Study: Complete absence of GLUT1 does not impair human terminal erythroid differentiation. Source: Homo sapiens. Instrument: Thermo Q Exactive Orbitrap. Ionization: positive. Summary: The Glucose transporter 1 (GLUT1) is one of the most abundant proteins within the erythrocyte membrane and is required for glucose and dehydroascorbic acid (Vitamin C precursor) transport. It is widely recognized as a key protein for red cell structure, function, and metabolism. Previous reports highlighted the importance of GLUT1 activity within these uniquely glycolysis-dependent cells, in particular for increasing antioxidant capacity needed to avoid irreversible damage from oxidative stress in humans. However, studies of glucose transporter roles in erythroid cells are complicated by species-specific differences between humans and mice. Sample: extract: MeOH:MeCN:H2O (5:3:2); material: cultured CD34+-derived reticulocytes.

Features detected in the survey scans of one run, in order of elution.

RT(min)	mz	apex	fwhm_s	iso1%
0.60	776.7923	1.3e5	1	-
0.60	646.7581	1.3e5	1	-
0.60	126.9208	1.2e5	2	-
0.60	312.9099	1.2e5	1	-
0.60	844.7780	1.2e5	1	-
0.60	278.8687	8.9e4	1	-
0.60	413.2654	6.5e4	2	-
0.60	654.9535	2.6e5	1	-
0.60	287.9253	2.5e5	1	-
0.61	150.0136	1.4e5	3	-
0.61	619.0789	2.6e5	1	-
0.61	659.0650	2.1e5	1	-
0.61	149.9926	2.0e5	2	-
0.61	177.0244	1.9e5	2	-
0.61	635.0528	1.8e5	2	-
0.61	165.9875	1.6e5	3	-
0.61	192.9984	1.3e5	3	-
0.62	677.0369	2.7e5	1	-
0.62	532.8744	2.7e5	2	-
0.62	434.9285	2.4e5	2	-
0.62	675.0399	2.1e5	2	-
0.62	492.8868	2.1e5	2	-
0.62	691.0137	2.0e5	1	-
0.62	664.7647	1.7e5	1	-
0.62	100.9174	1.7e5	3	-
0.62	693.0110	1.6e5	1	-
0.62	390.9467	1.6e5	2	-
0.62	588.8360	1.5e5	1	-
0.62	215.9642	1.5e5	3	-
0.62	562.8255	1.5e5	2	-
0.62	144.0476	1.4e5	2	-
0.62	534.8714	1.3e5	2	-
0.62	209.0122	1.2e5	2	-
0.62	408.9520	1.1e5	2	-
0.62	199.9904	1.1e5	3	-
0.62	460.9865	1.0e5	2	-
0.62	450.9027	9.8e4	2	-
0.62	429.1382	9.7e4	2	-
0.62	256.8203	2.7e5	2	-
0.62	403.0280	2.7e5	3	-
0.62	140.9033	2.6e5	2	-
0.62	274.7915	2.6e5	2	-
0.62	476.9131	2.4e5	2	-
0.62	564.8224	2.4e5	1	-
0.62	88.0399	2.4e5	3	-
0.62	155.0425	2.4e5	2	-
0.62	379.0014	2.3e5	2	-
0.62	504.8668	2.3e5	2	-
0.62	420.6590	2.3e5	2	-
0.62	546.8510	2.3e5	2	-
0.62	550.8457	2.1e5	2	-
0.62	530.8768	2.0e5	2	-
0.62	590.8326	2.0e5	1	-
0.62	193.9823	1.9e5	3	-
0.62	254.8231	1.9e5	2	-
0.62	101.0714	1.8e5	2	-
0.62	188.8253	1.8e5	2	-
0.62	388.7115	1.7e5	1	-
0.62	214.0059	1.7e5	2	-
0.62	133.0605	1.6e5	4	-
0.62	508.8612	1.6e5	1	-
0.62	182.9019	1.2e5	7	-
0.62	464.6408	1.1e5	1	-
0.62	424.6533	1.1e5	2	-
0.62	251.1236	9.9e4	1	-
0.62	314.7917	9.1e4	5	-
0.63	238.8623	2.7e5	3	-
0.63	336.9402	2.6e5	2	-
0.63	330.7528	2.6e5	2	-
0.63	306.7393	2.5e5	2	-
0.63	229.9799	2.5e5	2	-
0.63	404.6853	2.5e5	2	-
0.63	394.8987	2.4e5	2	-
0.63	406.6823	2.4e5	2	-
0.63	156.0419	2.4e5	2	-
0.63	140.0680	2.3e5	2	-
0.63	244.7867	2.3e5	3	-
0.63	376.9276	2.2e5	2	-
0.63	348.7240	2.1e5	1	-
0.63	422.6563	2.0e5	2	-
0.63	362.7005	2.0e5	2	-
0.63	200.8588	1.8e5	2	-
0.63	476.9606	1.8e5	2	-
0.63	392.9016	1.8e5	2	-
0.63	198.8756	1.7e5	7	-
0.63	186.8281	1.6e5	3	-
0.63	332.7497	1.6e5	2	-
0.63	344.7296	1.6e5	2	-
0.63	278.9820	1.6e5	1	-
0.63	180.0031	1.5e5	3	-
0.63	328.7557	1.5e5	2	-
0.63	378.9248	1.5e5	2	-
0.63	480.6146	1.4e5	1	-
0.63	164.0292	1.4e5	2	-
0.63	287.9382	1.4e5	2	-
0.63	408.6793	1.3e5	1	-
0.63	200.9065	1.2e5	4	-
0.63	478.6179	1.2e5	2	68
0.63	240.8594	1.2e5	5	-
0.63	492.9346	1.0e5	3	-
0.63	418.6616	1.0e5	2	-
0.63	494.5913	9.7e4	2	-
0.63	510.8157	9.0e4	1	-
0.63	430.7087	8.3e4	2	-
0.63	256.8333	8.0e4	5	-
0.63	602.7959	6.7e4	1	-
0.63	212.8514	2.5e5	7	-
0.63	178.0085	2.5e5	3	-
0.63	154.0585	2.4e5	2	-
0.63	114.0664	2.4e5	2	-
0.63	263.0735	2.2e5	2	-
0.63	216.8805	1.7e5	5	-
0.63	392.1568	1.7e5	1	-
0.63	686.0970	1.6e5	2	-
0.63	127.0502	1.5e5	2	-
0.63	434.9759	1.4e5	3	-
0.63	360.7035	1.4e5	1	-
0.63	411.2960	1.4e5	1	-
0.63	320.7159	1.2e5	2	-
0.63	296.8207	1.2e5	5	-
0.63	290.8125	1.0e5	3	-
0.63	232.8544	9.7e4	4	-
0.63	350.9170	8.5e4	3	-
0.63	381.0460	8.4e4	5	-
0.63	258.8649	8.0e4	2	-
0.63	292.8097	7.2e4	4	-
0.64	136.0480	2.4e5	2	-
0.64	354.1686	2.3e5	2	-
0.64	144.0654	1.9e5	4	-
0.64	178.0707	1.6e5	3	-
0.64	312.7945	1.3e5	2	-
0.64	274.8388	1.1e5	5	-
0.64	87.0447	9.2e4	3	-
0.64	270.8096	6.4e4	5	-
0.64	205.1182	2.4e5	1	-
0.64	386.0255	1.9e5	1	-
0.64	254.8361	1.5e5	6	-
0.64	279.0464	1.4e5	2	-
0.64	276.8360	7.2e4	5	-
0.65	260.0527	2.7e5	2	-
0.65	127.0390	2.3e5	4	-
0.65	80.0502	1.7e5	2	-
0.65	100.0761	1.1e5	4	-
0.65	138.0548	7.4e4	3	-
0.65	186.0757	5.6e4	1	-
0.66	101.0601	2.3e5	2	-
0.66	231.0974	1.9e5	1	-
0.66	134.0270	1.9e5	2	-
0.66	175.0366	1.6e5	1	-
0.66	144.1017	1.6e5	1	-
0.66	136.0617	1.2e5	2	-
0.66	83.0498	1.1e5	2	-
0.66	69.0707	1.1e5	5	-
0.66	194.1174	2.5e5	2	-
0.66	215.1387	2.3e5	1	-
0.66	635.1398	2.2e5	1	-
0.66	606.1269	2.1e5	1	-
0.66	584.1446	2.0e5	1	-
0.66	360.0826	2.0e5	1	-
0.66	447.9689	1.9e5	2	-
0.66	224.1279	1.9e5	3	-
0.66	162.0217	1.8e5	1	-
0.66	174.1488	1.7e5	1	-
0.66	189.0730	1.7e5	2	-
0.66	288.1182	1.5e5	1	-
0.66	137.0457	1.5e5	2	-
0.66	155.0813	1.5e5	2	-
0.66	150.0548	1.5e5	1	-
0.66	463.9433	1.4e5	2	-
0.66	376.0568	1.3e5	1	-
0.66	369.2127	1.2e5	1	-
0.66	612.1342	1.2e5	1	-
0.66	71.0500	1.2e5	2	-
0.66	342.0729	1.1e5	2	-
0.66	218.1744	1.0e5	1	-
0.66	195.0028	9.8e4	7	-
0.66	123.1169	9.6e4	2	-
0.66	460.1827	9.5e4	1	-
0.66	188.1153	9.4e4	1	-
0.66	385.9995	9.2e4	2	-
0.66	139.0500	8.6e4	2	-
0.66	418.1244	8.5e4	2	-
0.66	449.9656	8.2e4	2	-
0.66	657.1212	8.0e4	2	-
0.66	86.0607	6.4e4	65	-
0.66	168.0654	6.2e4	3	-
0.67	200.1027	2.7e5	2	-
0.67	424.1010	2.4e5	1	-
0.67	178.1223	2.4e5	1	-
0.67	182.0810	2.2e5	1	-
0.67	590.1529	2.2e5	1	-
0.67	366.0400	2.2e5	2	-
0.67	72.0816	1.9e5	2	-
0.67	585.3731	1.7e5	1	-
0.67	344.0483	1.6e5	1	-
0.67	302.1958	1.5e5	2	-
0.67	628.1086	1.4e5	1	-
0.67	139.0024	1.4e5	1	-
0.67	162.0759	1.4e5	1	-
0.67	136.0756	1.3e5	2	-
